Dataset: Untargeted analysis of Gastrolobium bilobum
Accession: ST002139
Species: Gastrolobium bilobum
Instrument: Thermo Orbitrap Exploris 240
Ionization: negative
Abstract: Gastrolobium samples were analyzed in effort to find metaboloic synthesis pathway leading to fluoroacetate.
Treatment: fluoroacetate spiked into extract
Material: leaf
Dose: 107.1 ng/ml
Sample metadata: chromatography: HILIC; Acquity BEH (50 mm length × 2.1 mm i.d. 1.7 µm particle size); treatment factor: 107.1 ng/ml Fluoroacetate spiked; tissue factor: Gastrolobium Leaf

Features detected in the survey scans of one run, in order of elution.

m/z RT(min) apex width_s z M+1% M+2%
155.8741 1.98 1.5e5 6 - - -
462.8783 1.98 1.2e5 4 - - -
100.9051 1.98 7.3e4 1 - - -
337.0776 1.98 7.5e4 1 - - -
68.9958 1.98 1.4e5 2 - - -
171.0299 1.98 6.1e4 5 - - -
306.9192 1.98 5.5e4 4 - - -
189.0405 1.99 9.3e4 3 - - -
262.9770 1.99 4.9e4 2 - - -
91.0002 1.99 4.1e5 3 - - -
217.0330 1.99 7.2e4 4 - - -
189.9969 1.99 2.3e5 5 - - -
289.0153 1.99 6.1e4 2 - - -
346.9783 1.99 5.5e4 4 - - -
233.9361 1.99 4.9e4 1 - - -
142.9818 1.99 4.8e4 6 - - -
273.0204 1.99 4.7e4 2 - - -
287.0521 1.99 7.9e4 1 - - -
233.0279 1.99 4.7e4 6 - - -
240.9944 2.00 8.2e4 4 - - -
157.8719 2.00 8.4e4 6 - - -
238.9317 2.00 5.8e4 5 - - -
400.9093 2.00 5.6e4 3 - - -
93.0079 2.00 4.7e5 2 - - -
326.9034 2.00 2.6e5 6 - - -
367.9066 2.00 2.2e5 6 - - -
129.9758 2.01 2.6e5 6 - - -
138.8602 2.01 1.1e5 6 - - -
100.9050 2.01 5.9e4 2 - - -
210.8840 2.01 4.7e4 6 - - -
258.9159 2.01 1.8e5 7 - - -
357.1040 2.01 6.4e4 2 - - -
311.0984 2.01 5.7e4 1 - - -
426.9459 2.01 4.9e4 4 - - -
136.8630 2.01 4.9e5 6 - - -
172.9579 2.01 5.7e4 6 - - -
165.0404 2.02 1.2e5 2 - - -
397.0964 2.02 4.8e5 1 1 15 -
283.1035 2.02 3.4e5 1 1 13 -
346.0990 2.02 3.3e5 1 1 12 -
275.0540 2.02 2.3e5 1 - - -
319.0801 2.02 2.0e5 1 - - -
389.1303 2.02 1.3e5 1 - - -
182.9990 2.02 8.7e4 7 - - -
277.0526 2.02 7.8e4 2 - - -
321.0774 2.02 7.4e4 1 - - -
243.0180 2.02 7.0e4 1 - - -
180.8997 2.02 5.7e4 4 - - -
465.0836 2.02 5.2e4 1 - - -
447.0933 2.02 5.1e4 1 - - -
384.8621 2.02 4.7e4 5 - - -
144.8945 2.02 4.6e4 4 - - -
353.0702 2.02 2.5e5 1 - - -
285.0829 2.02 1.2e5 1 - - -
240.0807 2.02 9.9e4 1 - - -
345.1037 2.02 7.4e4 1 - - -
149.0455 2.02 4.4e5 6 1 7 -
302.0730 2.02 2.7e5 1 - - -
98.9068 2.02 1.3e5 7 - - -
373.1352 2.03 1.6e5 1 - - -
358.9584 2.03 6.1e4 5 - - -
186.0384 2.03 1.0e5 1 - - -
118.0511 2.03 8.9e4 1 - - -
327.1299 2.03 7.0e4 1 - - -
203.0285 2.03 6.6e4 1 - - -
218.9641 2.03 5.9e4 4 - - -
363.1063 2.03 5.8e4 1 - - -
390.1252 2.03 5.8e4 1 - - -
431.1407 2.03 5.3e4 1 - - -
441.1228 2.03 5.2e4 2 - - -
222.9837 2.03 1.6e5 5 - - -
304.0340 2.03 1.5e5 1 - - -
146.9660 2.03 2.9e5 5 - - -
201.0017 2.03 9.0e4 4 - - -
182.9783 2.04 9.1e4 7 - - -
247.9600 2.04 5.0e4 5 - - -
197.9632 2.04 2.0e5 6 - - -
269.0879 2.04 4.7e4 1 - - -
290.9712 2.04 1.0e5 5 - - -
260.0469 2.04 6.9e4 2 - - -
128.9595 2.04 6.8e4 2 - - -
188.9332 2.04 5.0e4 3 - - -
68.9959 2.04 1.2e5 3 - - -
271.0686 2.04 8.8e4 1 - - -
395.0184 2.04 4.8e4 2 - - -
290.9523 2.04 4.7e4 2 - - -
217.0830 2.05 8.6e4 1 - - -
344.0401 2.05 3.7e5 1 - - -
319.0649 2.05 7.3e4 2 - - -
234.0231 2.05 6.1e4 6 - - -
366.0221 2.05 6.0e4 1 - - -
299.9191 2.05 4.0e5 5 - - -
327.0310 2.05 1.8e5 2 - - -
273.9786 2.05 8.8e4 1 - - -
346.9782 2.05 6.6e4 2 - - -
405.1015 2.06 2.0e5 1 1 21 -
135.0299 2.06 1.3e5 4 - - -
66.0098 2.06 1.0e5 4 - - -
383.1196 2.06 8.1e4 1 - - -
96.0203 2.06 4.8e4 2 - - -
226.9964 2.06 9.0e4 2 - - -
371.1194 2.06 8.8e4 1 - - -
288.9546 2.06 6.7e4 2 - - -
445.0735 2.06 5.0e4 1 - - -
209.0667 2.07 4.1e5 5 - - -
305.0124 2.07 1.3e5 1 - - -
421.1287 2.07 1.0e5 1 - - -
204.0855 2.07 7.9e4 3 - - -
68.0016 2.07 1.4e5 2 - - -
591.0768 2.07 6.9e4 1 - - -
380.0863 2.07 6.5e4 2 - - -
146.0347 2.07 6.5e4 3 - - -
80.0016 2.07 4.7e4 1 - - -
320.0923 2.07 2.9e5 1 - - -
459.0450 2.07 5.8e4 1 - - -
237.0252 2.07 4.6e4 1 - - -
482.0373 2.07 2.1e5 1 - - -
509.0210 2.07 9.7e4 2 - - -
203.9367 2.07 9.4e4 1 - - -
175.9418 2.07 7.0e4 2 - - -
50.5672 2.08 2.3e5 2 - - -
642.0354 2.08 1.5e5 2 - - -
129.9364 2.08 1.2e5 2 - - -
267.9529 2.08 7.0e4 1 - - -
189.9404 2.08 5.4e4 1 - - -
233.9297 2.08 4.1e5 1 - - -
551.1828 2.08 3.8e5 1 1 23 -
185.9473 2.08 1.1e5 1 - - -
173.0092 2.08 8.9e4 1 - - -
349.8670 2.08 8.4e4 1 - - -
157.9314 2.08 8.3e4 1 - - -
471.0758 2.08 6.2e4 2 - - -
415.1093 2.08 5.1e4 1 - - -
660.0452 2.08 5.0e4 1 - - -
477.1469 2.08 4.9e5 1 1 18 -
729.2306 2.08 4.6e5 1 1 30 -
505.1775 2.08 3.8e5 2 1 25 -
521.1725 2.08 2.3e5 1 1 27 -
400.0918 2.08 2.1e5 2 - - -
188.9416 2.08 1.8e5 1 - - -
550.0243 2.08 1.6e5 2 - - -
390.8703 2.08 1.6e5 1 - - -
186.9342 2.08 8.6e4 2 - - -
52.7926 2.08 6.8e4 1 - - -
96.7796 2.08 6.5e4 1 - - -
417.1251 2.08 6.4e4 2 - - -
175.0611 2.08 6.2e4 1 - - -
507.1567 2.08 4.9e5 1 1 21 -
143.9520 2.08 7.2e4 2 - - -
129.0193 2.08 6.4e4 4 - - -
431.1406 2.09 1.9e5 2 - - -
439.0073 2.09 1.3e5 1 - - -
98.9068 2.09 1.3e5 2 - - -
227.0588 2.09 1.2e5 3 - - -
249.9422 2.09 8.9e4 2 - - -
429.1247 2.09 7.1e4 1 - - -
751.2136 2.09 6.5e4 1 - - -
355.1249 2.09 5.4e4 1 - - -
401.1303 2.09 3.0e5 1 - - -
59.2419 2.09 1.8e5 2 - - -
441.0336 2.09 1.7e5 2 - - -
469.1176 2.09 1.0e5 1 - - -
523.0893 2.09 3.2e5 1 - - -
418.1206 2.09 1.3e5 1 - - -
547.1874 2.09 9.2e4 1 - - -
182.9974 2.09 8.6e4 5 - - -
89.0244 2.10 5.8e5 2 - - -
182.9785 2.10 8.8e4 10 - - -
142.8966 2.10 4.9e4 3 - - -
300.9194 2.10 4.5e4 6 - - -
359.1196 2.10 3.4e5 1 - - -
316.9479 2.10 1.5e5 2 - - -
452.9229 2.10 4.4e4 2 - - -
376.1099 2.10 2.5e5 1 - - -
427.1071 2.10 2.5e5 1 - - -
313.1140 2.10 1.9e5 1 - - -
281.0878 2.10 2.1e5 1 - - -
367.9065 2.10 1.6e5 3 - - -
349.0907 2.10 1.4e5 1 - - -
68.9958 2.10 1.4e5 2 - - -
435.8941 2.10 5.7e4 2 - - -
128.9596 2.11 7.5e4 1 - - -
395.0184 2.11 7.1e4 2 - - -
319.0648 2.11 6.3e4 2 - - -
349.0765 2.11 4.9e4 1 - - -
93.0206 2.11 1.7e5 1 - - -
225.0617 2.11 1.2e5 1 - - -
213.0493 2.11 1.0e5 1 - - -
290.9523 2.11 9.7e4 6 - - -
189.9970 2.11 6.4e4 2 - - -
88.0040 2.11 5.7e4 4 - - -
197.9632 2.11 1.6e5 2 - - -
145.0619 2.11 1.2e5 1 - - -
227.0543 2.11 6.7e4 4 - - -
180.8996 2.11 4.8e4 1 - - -
327.0310 2.11 2.6e5 4 - - -
226.9964 2.11 8.6e4 5 - - -
405.1014 2.12 4.3e5 4 - - -
277.0372 2.12 1.3e5 4 1 24 -
290.9708 2.12 9.7e4 2 - - -
260.0470 2.12 9.2e4 3 - - -
191.0445 2.12 1.0e5 3 - - -
155.8742 2.12 1.0e5 3 - - -
313.0311 2.12 6.5e4 1 - - -
168.9894 2.12 6.2e4 7 - - -
399.9714 2.12 4.7e4 4 - - -
91.0003 2.12 3.9e5 4 - - -
318.0807 2.12 2.0e5 1 - - -
189.0129 2.12 1.7e5 1 - - -
365.0213 2.12 7.8e4 1 - - -
245.0337 2.13 3.7e5 1 - - -
104.0353 2.13 3.6e5 1 - - -
172.0228 2.13 3.1e5 1 - - -
240.0102 2.13 1.6e5 1 - - -
182.9983 2.13 9.8e4 11 - - -
307.9976 2.13 8.7e4 1 - - -
203.9601 2.13 7.0e4 1 - - -
244.9634 2.13 1.2e5 1 - - -
249.9423 2.13 5.3e4 2 - - -
375.9849 2.13 4.9e4 1 - - -
133.0110 2.13 4.7e4 2 - - -
87.0087 2.13 1.3e5 37 - - -
405.0653 2.13 1.2e5 1 - - -
311.0224 2.13 9.5e4 1 - - -
80.0016 2.13 5.5e4 3 - - -
175.0472 2.13 2.2e5 1 - - -
243.0347 2.13 1.4e5 1 - - -
194.9885 2.13 4.8e4 5 - - -
383.0834 2.14 1.7e5 3 - - -
273.9787 2.14 1.2e5 6 - - -
132.0415 2.14 9.3e4 1 - - -
384.1231 2.14 7.8e4 2 - - -
375.0521 2.14 5.0e5 6 1 12 -
131.0462 2.14 4.7e5 1 - - -
267.0211 2.14 1.9e5 1 - - -
345.0916 2.14 1.5e5 1 - - -
271.9743 2.14 1.3e5 1 - - -
285.0818 2.14 9.7e4 1 - - -
191.0655 2.14 9.0e4 5 - - -
289.0173 2.14 6.4e4 5 - - -
202.0843 2.14 5.7e4 1 - - -
199.0336 2.14 4.4e5 1 - - -
216.0238 2.14 1.5e5 1 - - -
335.0086 2.14 1.2e5 1 - - -
353.0691 2.14 6.2e4 1 - - -
289.0398 2.14 5.8e4 4 - - -
82.9719 2.14 5.3e4 7 - - -
287.0504 2.14 5.2e4 1 - - -
93.0079 2.15 5.3e5 12 - - -
230.9709 2.15 7.0e4 1 - - -
91.0106 2.15 5.6e4 1 - - -
68.9959 2.16 1.3e5 3 - - -
57.9757 2.16 4.9e4 6 - - -
347.0595 2.17 1.3e5 6 - - -
254.0518 2.17 1.3e5 1 - - -
302.0494 2.17 8.8e4 1 - - -
381.9455 2.17 4.6e4 2 - - -
383.1196 2.17 4.6e5 1 - - -
236.0152 2.17 3.5e5 1 - - -
214.0334 2.17 3.0e5 1 - - -
233.9296 2.17 2.2e5 1 - - -
305.0489 2.17 1.9e5 1 - - -
217.9918 2.17 1.6e5 1 - - -
315.0813 2.17 1.5e5 1 - - -
331.9840 2.17 1.5e5 1 - - -
147.0299 2.17 1.3e5 1 - - -
313.9582 2.17 1.2e5 1 - - -
337.0633 2.17 1.1e5 1 - - -
115.0037 2.17 9.4e4 1 - - -
188.9418 2.17 9.3e4 1 - - -
360.0915 2.17 8.8e4 1 - - -
359.0448 2.17 7.8e4 1 - - -
249.9423 2.17 6.6e4 1 - - -
317.0099 2.17 5.3e4 1 - - -
248.9218 2.17 5.0e4 1 - - -
267.9529 2.17 4.6e4 1 - - -
299.9191 2.17 5.1e5 4 - - -
390.8703 2.17 2.0e5 2 1 28 -
304.0027 2.17 1.5e5 1 - - -
245.9710 2.17 9.7e4 1 - - -
324.0313 2.17 7.4e4 1 - - -
128.0353 2.17 6.6e4 1 - - -
362.8754 2.17 6.0e4 2 - - -
371.9899 2.17 5.5e4 1 - - -
192.0538 2.17 5.0e4 4 - - -
189.0405 2.17 4.9e4 2 - - -
215.9367 2.17 4.5e4 1 - - -
179.0561 2.18 5.1e5 1 1 7 -
135.0299 2.18 1.1e5 6 - - -
269.0879 2.18 7.4e4 1 - - -
455.1017 2.18 6.0e4 2 - - -
114.9899 2.18 5.5e4 3 - - -
231.0235 2.18 5.1e4 1 - - -
68.9959 2.18 1.2e5 2 - - -
343.0458 2.18 1.2e5 1 - - -
248.9604 2.18 2.7e5 5 - - -
326.9034 2.18 1.8e5 6 - - -
180.9731 2.18 1.5e5 6 - - -
222.9836 2.18 1.5e5 9 - - -
288.9546 2.18 1.3e5 8 - - -
300.9270 2.18 6.4e4 2 - - -
290.9809 2.18 5.8e4 9 - - -
182.9779 2.18 1.0e5 3 - - -
210.8840 2.18 5.4e4 4 - - -
290.9711 2.19 9.6e4 4 - - -
242.9436 2.19 4.9e4 1 - - -
327.0310 2.19 2.3e5 3 - - -
435.8938 2.19 5.5e4 4 - - -
395.0182 2.19 4.6e4 4 - - -
68.9959 2.19 1.2e5 1 - - -
384.9354 2.19 7.3e4 2 - - -
201.0017 2.19 1.2e5 4 - - -
273.0204 2.20 4.5e4 1 - - -
258.9159 2.20 1.5e5 8 - - -
228.9793 2.20 4.7e4 4 - - -
377.0855 2.20 4.7e4 2 - - -
189.9968 2.20 4.6e4 2 - - -
232.7638 2.20 4.7e4 3 - - -
197.9632 2.20 2.4e5 4 - - -
171.0065 2.20 6.2e4 2 - - -
247.9600 2.20 6.0e4 5 - - -
102.9488 2.20 5.6e4 5 - - -
157.8719 2.20 5.5e4 6 - - -
80.0016 2.20 4.8e4 1 - - -
146.9660 2.21 5.0e5 3 - - -
394.8907 2.21 1.5e5 4 - - -
129.9758 2.21 1.4e5 4 - - -
401.1302 2.21 6.5e4 1 - - -
249.0147 2.21 5.9e4 9 - - -
188.9331 2.21 5.1e4 4 - - -
116.9286 2.21 8.6e4 11 - - -
180.8997 2.22 7.2e4 4 - - -
262.0569 2.22 4.2e5 1 1 11 -
68.9958 2.22 1.3e5 1 - - -
330.0445 2.22 1.1e5 1 - - -
237.0616 2.22 5.1e4 6 - - -
212.8818 2.22 5.5e4 2 - - -
242.9434 2.23 4.4e4 2 - - -
317.0549 2.23 1.7e5 1 - - -
406.1205 2.23 6.3e4 1 - - -
132.9918 2.23 4.6e5 19 - - -
328.9040 2.23 7.4e4 4 - - -
102.9568 2.23 4.6e4 5 - - -
379.1014 2.23 4.6e4 1 - - -
68.9958 2.23 1.1e5 1 - - -
182.9992 2.23 1.1e5 7 - - -
389.1301 2.23 7.6e4 1 - - -
462.8783 2.23 4.8e4 4 - - -
182.9741 2.23 4.7e4 3 - - -
260.9163 2.24 6.4e4 4 - - -
227.0610 2.24 4.8e4 2 - - -
403.0472 2.25 5.8e4 1 - - -
229.0092 2.25 5.6e4 2 - - -
114.9898 2.25 5.3e4 2 - - -
335.0597 2.25 2.4e5 1 - - -
68.9958 2.25 9.6e4 1 - - -
306.0767 2.25 7.7e4 1 - - -
365.0489 2.25 7.5e4 1 - - -
305.0490 2.25 1.8e5 1 - - -
383.1194 2.25 1.5e5 1 - - -
248.9217 2.25 8.2e4 2 - - -
254.0155 2.25 9.5e4 2 - - -
387.0312 2.25 5.0e4 1 - - -
68.9959 2.25 9.4e4 1 - - -
182.9801 2.26 9.8e4 5 - - -
79.0176 2.26 5.2e4 2 - - -
182.9781 2.26 1.2e5 7 - - -
232.9445 2.27 1.5e5 1 - - -
254.9264 2.27 7.3e4 2 - - -
332.8691 2.27 7.3e4 2 - - -
159.8868 2.27 7.3e4 4 - - -
96.9696 2.27 5.1e5 2 - - -
164.9570 2.27 2.2e5 6 - - -
264.8819 2.27 6.4e4 1 - - -
146.0346 2.27 4.9e4 3 - - -
352.9034 2.27 4.9e4 1 - - -
254.0518 2.27 4.0e5 1 - - -
325.0776 2.27 2.2e5 1 - - -
284.9160 2.27 1.4e5 4 - - -
355.0459 2.27 7.1e4 4 - - -
198.8948 2.27 5.9e4 1 - - -
175.9418 2.28 7.4e4 3 - - -
317.0102 2.28 3.7e5 2 - - -
168.9813 2.28 3.4e5 2 - - -
336.8873 2.28 2.1e5 3 - - -
331.9842 2.28 1.7e5 2 - - -
159.9653 2.28 1.5e5 2 - - -
434.8641 2.28 1.3e5 2 - - -
230.7663 2.28 8.7e4 1 - - -
391.8710 2.28 8.6e4 2 - - -
260.9593 2.28 3.8e5 2 - - -
192.0230 2.28 1.7e5 3 - - -
510.8592 2.28 1.4e5 2 - - -
387.8459 2.28 8.2e4 1 - - -
202.0847 2.28 6.2e4 2 - - -
423.0548 2.28 4.5e4 1 - - -
412.8823 2.28 5.3e5 2 - - -
93.0079 2.28 4.7e5 8 - - -
314.9054 2.28 4.7e5 2 - - -
216.9284 2.28 3.1e5 3 - - -
